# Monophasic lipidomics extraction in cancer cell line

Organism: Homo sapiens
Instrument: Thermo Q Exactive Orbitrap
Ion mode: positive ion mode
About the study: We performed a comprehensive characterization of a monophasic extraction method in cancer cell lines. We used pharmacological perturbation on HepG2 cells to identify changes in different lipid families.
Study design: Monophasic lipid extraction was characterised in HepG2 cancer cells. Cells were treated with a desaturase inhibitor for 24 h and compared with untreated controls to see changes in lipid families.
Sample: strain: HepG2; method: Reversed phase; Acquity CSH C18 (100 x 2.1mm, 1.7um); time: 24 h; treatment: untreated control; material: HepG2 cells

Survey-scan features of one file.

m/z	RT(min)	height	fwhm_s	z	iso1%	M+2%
741.0451	8.11	7.1e5	4	-	-	-
750.5287	8.13	4.7e6	7	1	42	-
575.4776	8.13	1.4e6	6	-	-	-
641.5503	8.13	6.3e5	7	-	-	-
575.5046	8.15	5.2e6	7	1	41	-
778.5941	8.15	5.1e6	5	1	38	-
864.5715	8.15	4.0e6	6	1	34	-
918.6083	8.15	2.1e6	10	-	-	-
803.6232	8.15	1.3e6	14	-	-	-
885.5439	8.15	1.1e6	4	-	-	-
721.0617	8.15	8.7e5	4	-	-	-
776.5823	8.15	7.0e5	20	-	-	-
816.5515	8.17	4.8e6	10	1	49	26
759.1217	8.17	8.0e5	4	-	-	-
512.5045	8.18	2.7e6	5	1	39	-
767.4836	8.18	2.3e6	4	-	-	-
804.4890	8.18	1.2e6	4	-	-	-
767.0993	8.18	1.1e6	4	-	-	-
867.6552	8.18	1.1e6	5	1	78	-
775.6344	8.18	8.6e5	5	-	-	-
744.5560	8.18	6.6e5	5	-	-	-
591.5354	8.18	5.3e5	10	-	-	-
853.6407	8.20	3.2e6	6	1	49	-
818.6060	8.20	3.1e6	6	1	64	-
776.5412	8.20	2.8e6	10	1	47	-
678.5077	8.22	2.6e6	5	1	39	-
868.5931	8.22	1.1e6	9	-	-	-
890.5848	8.24	5.6e6	10	1	31	-
743.6098	8.24	2.7e6	7	1	43	-
653.5528	8.24	2.1e6	4	1	59	-
913.5840	8.24	2.0e6	4	1	59	-
768.5859	8.24	1.7e6	5	-	-	-
785.1666	8.24	1.3e6	9	1	56	-
784.7034	8.24	1.1e6	7	-	-	-
877.5754	8.24	6.3e5	9	-	-	-
823.5410	8.24	4.8e5	6	-	-	-
784.6443	8.26	4.7e6	14	-	-	-
850.5543	8.26	1.6e6	5	1	71	-
746.0466	8.26	1.4e6	5	1	50	-
904.5409	8.26	1.4e6	9	1	70	-
